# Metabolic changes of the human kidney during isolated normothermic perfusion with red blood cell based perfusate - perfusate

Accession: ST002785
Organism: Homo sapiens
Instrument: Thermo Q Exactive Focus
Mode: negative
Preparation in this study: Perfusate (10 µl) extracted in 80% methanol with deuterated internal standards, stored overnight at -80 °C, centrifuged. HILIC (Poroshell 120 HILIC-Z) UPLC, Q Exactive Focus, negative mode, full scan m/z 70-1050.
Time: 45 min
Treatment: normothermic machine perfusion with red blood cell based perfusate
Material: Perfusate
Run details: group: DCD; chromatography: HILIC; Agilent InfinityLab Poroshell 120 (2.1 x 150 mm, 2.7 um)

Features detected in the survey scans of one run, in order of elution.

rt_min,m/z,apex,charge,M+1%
3.40,461.990,3.5e4,-,-
3.40,500.321,3.4e4,-,-
3.41,329.922,1.1e5,-,-
3.41,202.928,5.2e4,-,-
3.41,695.330,3.6e4,-,-
3.41,96.987,3.5e4,-,-
3.41,838.001,5.4e4,-,-
3.41,498.324,4.7e4,-,-
3.41,356.915,4.1e4,-,-
3.41,358.979,3.5e4,-,-
3.42,281.054,1.3e5,-,-
3.42,328.484,9.8e4,-,-
3.42,246.982,9.1e4,-,-
3.42,250.976,8.8e4,-,-
3.42,224.007,8.3e4,-,-
3.42,355.983,6.4e4,-,-
3.42,407.988,4.6e4,-,-
3.42,694.664,3.8e4,-,-
3.42,329.482,1.2e5,-,-
3.42,276.931,1.0e5,-,-
3.42,330.481,9.0e4,-,-
3.42,176.952,4.6e4,-,-
3.42,515.992,3.7e4,-,-
3.42,311.222,3.5e4,-,-
3.43,251.945,1.1e5,-,-
3.43,222.010,7.3e4,-,-
3.43,278.938,4.7e4,-,-
3.43,838.997,3.4e4,3,82
3.45,836.004,5.1e4,-,-
3.46,187.019,4.5e4,-,-
3.46,837.335,3.9e4,-,-
3.48,332.915,1.7e5,1,17
3.49,165.837,2.4e5,-,-
3.55,166.835,3.0e5,-,-
3.55,163.840,2.4e5,-,-
3.55,222.968,2.3e5,-,-
3.55,371.160,1.1e5,-,-
3.55,168.832,1.1e5,-,-
3.55,303.050,9.9e4,-,-
3.55,193.122,4.2e4,-,-
3.55,221.970,6.4e4,-,-
3.56,202.960,4.4e4,-,-
3.56,259.936,5.5e4,-,-
3.57,193.035,3.6e4,-,-
3.58,386.153,1.4e5,1,18
3.58,316.889,1.0e5,-,-
3.58,286.925,1.7e5,-,-
3.58,237.008,1.1e5,-,-
3.58,204.132,3.9e4,-,-
3.58,225.024,3.5e4,-,-
3.58,383.134,3.3e4,-,-
3.59,239.005,9.3e4,-,-
3.59,236.092,7.2e4,-,-
3.59,239.105,6.0e4,-,-
3.59,290.919,6.0e4,-,-
3.59,327.071,5.1e4,-,-
3.59,305.046,3.8e4,-,-
3.59,250.948,3.7e4,-,-
3.59,217.048,3.3e4,-,-
3.59,279.960,3.2e4,-,-
3.60,267.123,3.8e4,-,-
3.61,180.052,9.0e4,-,-
3.61,119.985,4.0e4,-,-
3.61,184.005,2.0e5,-,-
3.61,277.059,1.3e5,-,-
3.61,186.002,1.2e5,-,-
3.61,408.132,9.0e4,-,-
3.61,239.912,6.1e4,-,-
3.61,232.801,5.0e4,-,-
3.61,269.150,3.7e4,-,-
3.62,259.022,4.7e4,-,-
3.62,183.934,3.8e4,-,-
3.62,237.916,8.1e4,-,-
3.62,149.025,5.8e4,-,-
3.63,204.942,4.3e4,-,-
3.63,241.002,3.4e4,-,-
3.64,406.135,2.8e5,-,-
3.64,288.922,1.6e5,-,-
3.64,241.119,9.4e4,-,-
3.64,265.039,4.7e4,-,-
3.64,266.803,4.5e4,-,-
3.64,258.837,3.4e4,-,-
3.64,255.135,3.4e4,-,-
3.65,176.961,2.1e5,-,-
3.65,161.935,1.8e5,-,-
3.65,173.967,1.4e5,-,-
3.65,154.880,6.8e4,-,-
3.65,267.036,4.7e4,-,-
3.66,201.983,5.9e4,-,-
3.66,270.798,4.6e4,-,-
3.66,142.925,4.6e4,-,-
3.66,162.934,4.5e4,-,-
3.66,279.056,4.3e4,-,-
3.66,196.854,3.8e4,-,-
3.67,232.801,6.0e4,-,-
3.67,134.937,3.6e4,-,-
3.68,297.063,6.9e4,-,-
3.68,268.801,6.4e4,-,-
3.68,202.108,5.8e4,-,-
3.68,299.060,4.1e4,-,-
3.68,233.803,3.2e4,-,-
3.69,160.043,1.6e5,-,-
3.69,232.800,7.6e4,-,-
3.69,337.034,7.5e4,-,-
3.69,208.845,5.7e4,-,-
3.69,157.976,5.1e4,-,-
3.69,166.022,7.6e4,-,-
3.69,229.119,6.9e4,-,-
3.70,87.045,2.0e5,-,-
3.70,152.883,1.7e5,-,-
3.70,382.010,1.2e5,-,-
3.70,226.996,1.1e5,-,-
3.70,342.025,3.6e4,-,-
3.70,380.013,1.7e5,-,-
3.70,231.802,8.5e4,-,-
3.70,210.842,7.2e4,-,-
3.70,260.819,5.2e4,-,-
3.71,167.048,8.1e4,-,-
3.71,194.853,3.3e4,-,-
3.73,261.087,2.7e5,1,10
3.73,117.055,2.2e5,-,-
3.73,150.886,1.5e5,-,-
3.73,230.801,1.2e5,-,-
3.73,232.801,7.0e4,-,-
3.75,228.993,4.5e4,-,-
3.76,232.801,8.0e4,-,-
3.76,238.796,3.4e4,-,-
3.77,228.803,8.4e4,-,-
3.78,134.853,3.6e4,-,-
3.78,238.801,4.7e4,-,-
3.79,212.839,3.6e4,-,-
3.80,335.037,2.3e5,-,-
3.80,234.802,1.1e5,-,-
3.80,236.804,4.5e4,-,-
3.81,439.969,5.7e4,-,-
3.81,157.027,4.3e4,-,-
3.81,333.040,2.2e5,-,-
3.81,236.799,1.1e5,-,-
3.81,263.084,9.1e4,-,-
3.81,167.837,5.6e4,-,-
3.81,189.113,5.4e4,-,-
3.84,437.972,5.5e4,-,-
3.85,243.135,5.3e4,-,-
3.85,263.823,4.4e4,-,-
3.86,192.033,4.2e4,-,-
3.87,235.800,4.8e4,-,-
3.87,360.059,3.3e4,-,-
3.87,233.799,6.9e4,-,-
3.89,234.797,5.3e4,-,-
3.89,174.023,4.5e4,-,-
3.90,126.031,5.7e4,-,-
3.91,112.019,3.9e4,-,-
3.92,172.072,9.7e4,-,-
3.93,259.820,1.1e5,-,-
3.94,177.022,4.1e4,-,-
3.95,257.820,1.1e5,-,-
3.95,118.969,5.2e4,-,-
3.95,113.048,1.4e5,-,-
3.95,265.821,3.5e4,-,-
3.96,255.822,8.9e4,-,-
3.96,110.036,3.8e4,-,-
3.97,260.820,6.1e4,-,-
3.98,258.821,9.2e4,-,-
3.99,211.977,9.2e4,-,-
3.99,263.817,8.2e4,-,-
4.00,157.036,5.6e4,-,-
4.00,112.020,3.8e4,-,-
4.01,262.819,3.9e4,-,-
4.03,261.822,1.3e5,-,-
4.03,138.890,1.0e5,-,-
4.04,232.801,4.1e4,-,-
4.05,179.902,4.6e4,-,-
4.05,214.021,6.0e4,-,-
4.05,114.056,4.3e4,-,-
4.06,299.080,4.0e4,-,-
4.09,121.944,1.5e5,-,-
4.09,126.028,5.1e4,-,-
4.09,134.937,4.2e4,-,-
4.10,134.937,3.6e4,-,-
4.10,181.071,6.9e4,-,-
4.10,167.837,4.3e4,-,-
4.13,134.853,3.9e4,-,-
4.14,155.865,5.7e4,-,-
4.14,153.868,9.1e4,-,-
4.15,168.030,6.4e4,-,-
4.16,201.035,8.8e4,-,-
4.19,427.114,5.2e4,-,-
4.19,400.073,4.4e4,-,-
4.19,304.078,3.3e4,-,-
4.19,193.854,4.2e4,-,-
4.20,214.027,1.3e5,-,-
4.20,216.024,4.9e4,-,-
4.20,124.984,4.2e4,-,-
4.20,175.098,3.5e4,-,-
4.20,150.111,3.4e4,-,-
4.21,282.085,5.9e4,-,-
4.21,174.887,4.8e4,-,-
4.27,134.061,3.5e4,-,-
4.28,199.038,2.4e5,-,-
4.30,330.918,1.2e5,-,-
